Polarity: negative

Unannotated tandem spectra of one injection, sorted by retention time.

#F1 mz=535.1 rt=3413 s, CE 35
#mz	I(rel) (%)
267.0	100
252.1	2

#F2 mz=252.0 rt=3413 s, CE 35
#mz	I(rel) (%)
223.0	100
208.1	63
224.0	57
252.1	28
132.0	17
194.9	11
209.1	8
225.0	8
195.9	8
207.5	4
135.0	1

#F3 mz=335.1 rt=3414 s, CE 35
#mz	I(rel) (%)
267.0	100
268.0	15

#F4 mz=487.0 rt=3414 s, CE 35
#mz	I(rel) (%)
218.8	100
267.0	92
160.9	22
418.7	3
418.0	3
439.9	2
417.1	1

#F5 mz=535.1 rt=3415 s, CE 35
#mz	I(rel) (%)
267.0	100
251.9	1

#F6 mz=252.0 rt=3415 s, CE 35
#mz	I(rel) (%)
223.0	100
208.0	72
224.0	65
252.0	27
131.9	19
195.0	13
209.1	10
225.0	8
196.0	7
250.0	2
135.0	2
228.7	2
210.1	1

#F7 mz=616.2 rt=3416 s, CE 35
#mz	I(rel) (%)
347.9	100
207.0	31
304.0	21
267.1	5
546.7	4
347.2	3
568.9	3
547.7	3
462.8	1
478.7	1
505.6	1

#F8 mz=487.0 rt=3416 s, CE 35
#mz	I(rel) (%)
218.9	100
267.0	85
160.9	15
418.7	6
417.9	3
440.2	2
439.0	2

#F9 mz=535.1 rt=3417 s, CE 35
#mz	I(rel) (%)
267.0	100
252.0	1

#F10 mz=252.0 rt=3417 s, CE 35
#mz	I(rel) (%)
223.0	100
208.0	88
224.0	69
252.0	30
132.0	20
195.0	14
209.0	13
224.9	9
196.1	5
135.2	1

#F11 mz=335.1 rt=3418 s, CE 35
#mz	I(rel) (%)
267.0	100
268.0	17

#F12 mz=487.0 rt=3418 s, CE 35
#mz	I(rel) (%)
218.8	100
267.0	94
160.9	18
418.9	9
417.9	7
440.0	2
440.8	2
268.0	2
441.9	2
219.9	2
443.5	1
469.1	1
427.7	1
395.1	1

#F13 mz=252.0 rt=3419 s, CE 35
#mz	I(rel) (%)
222.9	100
207.9	76
224.0	71
252.0	26
132.0	15
209.1	14
225.0	8
195.0	8
196.0	8
207.2	4
180.0	1

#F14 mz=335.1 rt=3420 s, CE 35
#mz	I(rel) (%)
267.1	100
268.1	17

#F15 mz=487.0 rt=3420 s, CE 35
#mz	I(rel) (%)
218.9	100
267.0	97
161.0	17
418.8	15
440.0	8
418.1	7
485.2	4
350.8	4
416.9	3
220.0	2
442.2	2
438.7	2
428.2	2
443.2	2
419.8	2
437.9	1
415.0	1
441.0	1
349.7	1
470.1	1

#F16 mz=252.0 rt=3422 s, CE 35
#mz	I(rel) (%)
223.0	100
208.0	86
224.0	71
252.0	33
131.9	22
195.0	12
209.1	10
225.0	9
196.1	8
207.3	5
185.0	3
135.0	3

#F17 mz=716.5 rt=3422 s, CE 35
#mz	I(rel) (%)
281.2	100
671.1	28
255.3	22
649.4	14
256.1	11
282.4	11
672.1	10
670.4	8
452.1	7
668.8	5
672.9	4
279.2	3
656.5	3
459.9	3
277.1	2
667.4	2
657.9	2
673.6	2
461.0	2
479.8	2
578.8	2
697.2	2
453.1	1
433.8	1
283.3	1
695.0	1
646.0	1
620.0	1
681.1	1
478.1	1
544.1	1
686.2	1
635.0	1

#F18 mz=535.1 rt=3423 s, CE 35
#mz	I(rel) (%)
267.0	100
456.2	49
500.2	17
457.3	8
466.8	6
465.8	6
501.2	4
490.0	3
467.9	3
447.2	2
450.1	2
398.8	2
490.7	2
471.2	2
436.5	2
390.1	2
389.3	1
517.1	1
518.5	1
443.9	1
408.8	1
519.5	1
477.0	1

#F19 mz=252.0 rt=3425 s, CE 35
#mz	I(rel) (%)
223.0	100
224.0	72
208.0	72
252.0	32
132.0	15
209.1	13
195.1	10
225.0	10
196.0	7
210.1	3
168.0	2
207.1	2
135.0	1
185.1	1
179.1	1
133.1	1

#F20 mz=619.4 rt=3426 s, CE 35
#mz	I(rel) (%)
573.8	100
572.1	78
484.0	53
573.0	47
551.6	34
439.3	27
585.8	20
482.6	20
574.7	19
221.1	19
493.4	18
558.7	16
593.2	14
540.4	13
398.9	13
330.6	12
530.8	12
561.8	12
466.3	11
442.2	10
353.1	9
549.8	8
476.8	8
300.1	7
325.2	7
359.6	6
505.8	5

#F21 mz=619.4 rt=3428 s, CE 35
#mz	I(rel) (%)
573.7	100
572.8	36
571.4	33
551.7	23
575.2	19
464.9	18
352.8	15
595.9	14
383.5	14
550.2	13
392.5	13
376.3	11
515.0	11
461.2	11
481.4	10
355.1	10
397.1	8
549.3	7
431.6	7
574.4	7
483.7	6
504.7	6
482.8	5
448.4	5
350.1	5
415.9	5
582.9	4
305.2	4
465.5	4
437.8	4
553.4	4
539.0	4
457.5	4
610.6	4
206.7	4
324.9	3

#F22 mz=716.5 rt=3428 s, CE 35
#mz	I(rel) (%)
281.2	100
255.2	33
671.1	30
452.2	12
282.2	7
649.6	6
672.0	6
256.2	4
453.3	4
478.2	4
668.5	3
657.3	3
279.2	3
670.2	3
589.8	2
253.3	2
648.9	2
669.3	2
647.9	2
646.8	1
667.4	1
526.9	1
471.4	1
578.8	1
698.1	1
698.8	1
460.1	1
492.6	1
672.9	1
280.1	1
640.7	1
254.1	1

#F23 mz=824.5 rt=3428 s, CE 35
#mz	I(rel) (%)
764.2	100
765.4	33
762.3	5
777.5	3
767.7	2
776.4	2
756.1	1
279.3	1
751.3	1
805.1	1
741.5	1
757.9	1
806.3	1

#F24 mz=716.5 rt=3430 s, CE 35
#mz	I(rel) (%)
281.2	100
255.3	27
671.1	25
282.3	12
452.2	11
256.3	7
649.0	7
672.1	5
670.1	3
673.3	3
279.4	2
667.3	2
656.9	2
649.7	2
478.2	2
646.5	2
610.7	2
445.0	2
679.6	2
253.2	2
624.6	2
668.7	1
453.3	1
532.9	1
665.4	1
277.9	1
461.0	1
642.1	1
367.1	1

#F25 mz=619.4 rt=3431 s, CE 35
#mz	I(rel) (%)
573.9	100
573.3	88
484.0	39
306.0	33
550.7	27
619.1	23
553.9	19
268.8	19
254.9	16
398.0	16
354.0	15
559.8	15
427.9	14
565.1	13
524.9	13
562.4	13
549.4	12
464.7	11
440.6	11
405.1	10
541.4	10
296.0	10
572.5	10
219.9	9
348.6	8
323.9	8
521.2	8
466.6	8
492.1	8
349.8	7
552.3	7
247.2	7
571.7	7
391.3	6
477.2	6
487.1	6

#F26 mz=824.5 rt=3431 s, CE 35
#mz	I(rel) (%)
764.3	100
765.3	39
762.5	4
776.9	4
778.2	2
707.3	2
754.4	1
807.3	1
738.6	1

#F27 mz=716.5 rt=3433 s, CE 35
#mz	I(rel) (%)
281.1	100
255.3	33
671.1	18
452.1	16
282.2	12
649.2	10
672.0	8
673.0	6
256.3	4
670.4	3
698.3	3
433.1	3
646.6	2
692.7	2
445.1	2
453.3	2
667.2	2
668.5	2
581.1	2
669.2	2
253.3	1
675.6	1
634.1	1
277.2	1
449.9	1
579.7	1
443.1	1
322.1	1
629.8	1
656.0	1
254.1	1
656.7	1
283.2	1
657.3	1
490.7	1
658.7	1

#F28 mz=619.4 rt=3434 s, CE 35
#mz	I(rel) (%)
572.9	100
483.8	86
573.6	74
551.8	69
462.8	54
600.9	37
571.9	36
549.6	33
574.7	31
339.3	29
306.0	28
347.1	28
416.1	27
533.3	20
578.8	19
361.1	19
550.7	18
272.8	17
409.6	17
477.1	17
400.9	17
482.7	17
304.2	16
383.1	16
447.4	14
283.4	14
414.8	13
374.4	12
557.3	11
586.2	10
465.1	10
345.0	10
531.2	9
217.9	9
529.0	9
392.7	8

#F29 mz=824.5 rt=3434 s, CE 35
#mz	I(rel) (%)
764.3	100
765.4	36
762.5	9
776.4	3
778.5	2
777.4	2
791.3	2
281.3	2
687.7	1
754.9	1
673.0	1

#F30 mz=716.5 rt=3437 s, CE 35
#mz	I(rel) (%)
281.1	100
255.2	35
671.2	31
452.1	13
282.2	10
670.5	8
649.2	8
672.0	6
668.9	5
445.1	4
253.2	3
478.3	3
279.1	3
453.2	3
479.1	2
409.3	2
578.7	2
656.8	2
697.5	2
480.6	2
433.3	2
673.1	2
679.4	2
677.8	2
589.3	1
674.4	1
256.2	1
659.1	1
424.8	1
680.4	1
267.3	1
624.6	1
590.4	1

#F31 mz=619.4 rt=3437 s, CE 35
#mz	I(rel) (%)
573.3	100
572.3	57
551.9	45
482.9	34
550.9	23
574.1	21
383.2	19
574.9	18
552.9	17
484.9	16
579.0	15
541.1	13
464.9	13
393.4	10
561.0	10
351.2	10
314.0	10
478.3	9
283.3	8
400.8	8
392.4	8
507.4	8
391.3	8
461.3	8
600.9	8
462.9	7
398.0	7
354.9	7
322.1	7
415.5	7
270.7	5
484.1	5
348.1	4

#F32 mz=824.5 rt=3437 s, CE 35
#mz	I(rel) (%)
764.2	100
765.4	28
762.3	6
776.6	1
804.7	1
779.4	1

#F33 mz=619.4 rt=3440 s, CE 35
#mz	I(rel) (%)
573.8	100
482.6	68
571.8	47
551.7	28
600.8	26
464.9	22
291.5	20
574.9	20
535.4	12
491.1	10
468.5	10
560.0	9
572.5	9
601.8	9
484.9	9
469.1	8
439.6	8
551.0	8
487.4	8
373.2	7
287.1	7
578.6	7
355.9	7
590.0	6
305.6	6
552.9	6
520.4	6
368.9	5
617.4	5
483.9	5

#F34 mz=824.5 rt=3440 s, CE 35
#mz	I(rel) (%)
764.2	100
765.4	40
762.4	7
777.3	2
778.0	1
776.4	1
800.5	1
719.8	1

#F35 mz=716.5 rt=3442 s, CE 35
#mz	I(rel) (%)
281.2	100
255.1	30
671.0	19
282.2	13
452.3	10
672.0	10
672.8	9
649.0	8
256.3	6
453.3	4
279.2	4
480.3	3
253.2	3
669.7	3
656.5	3
445.2	2
478.0	2
481.2	2
667.3	2
696.1	2
391.3	2
283.0	2
247.0	1
698.2	1
325.3	1
683.4	1
436.3	1
573.0	1

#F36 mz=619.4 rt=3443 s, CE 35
#mz	I(rel) (%)
573.2	100
574.0	54
552.5	46
549.3	45
534.5	45
571.9	36
557.9	36
590.1	30
551.8	29
599.3	25
463.8	24
462.2	24
482.5	23
465.9	22
394.7	21
354.0	20
601.1	19
433.6	16
584.2	16
598.7	15
615.8	15
560.1	14
249.3	13
350.3	13
550.7	13
598.0	13
576.0	12
556.1	12
209.1	11
600.0	11
178.7	10
464.9	10
481.5	10
466.9	10
463.1	9
220.0	9

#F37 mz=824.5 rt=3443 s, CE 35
#mz	I(rel) (%)
764.3	100
765.3	39
763.7	15
762.3	5
777.1	3
767.8	2
777.9	2
279.0	2
776.2	1
755.1	1
687.3	1

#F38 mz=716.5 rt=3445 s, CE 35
#mz	I(rel) (%)
281.2	100
255.1	36
670.9	29
452.2	16
282.2	14
649.4	8
672.0	6
669.7	4
478.2	4
255.9	4
453.3	3
253.3	3
578.7	3
673.3	3
434.1	3
279.3	3
685.6	3
283.2	2
480.4	2
655.3	2
580.6	2
569.2	2
278.2	2
267.2	2
243.9	1
280.2	1
435.1	1
699.4	1
687.3	1
696.6	1
668.8	1
465.2	1
610.9	1
638.2	1
433.3	1
695.8	1

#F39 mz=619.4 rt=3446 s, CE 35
#mz	I(rel) (%)
551.8	100
599.8	100
572.9	77
573.7	57
601.1	49
483.1	44
483.8	41
549.6	40
571.9	40
601.7	39
531.6	38
552.7	37
550.6	24
588.3	23
397.3	22
490.8	21
464.9	21
361.2	17
415.3	17
534.6	17
353.1	17
490.0	16
305.9	16
583.2	16
521.9	14
536.8	14
445.4	13
562.5	12
304.2	12
479.8	12
416.1	12
319.1	11
447.2	11
541.1	11
440.1	11
477.6	11

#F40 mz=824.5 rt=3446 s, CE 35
#mz	I(rel) (%)
764.2	100
765.4	33
762.3	3
777.4	2
778.4	2
807.2	1
281.3	1
754.9	1
687.5	1
791.2	1
779.2	1
277.3	1
278.4	1
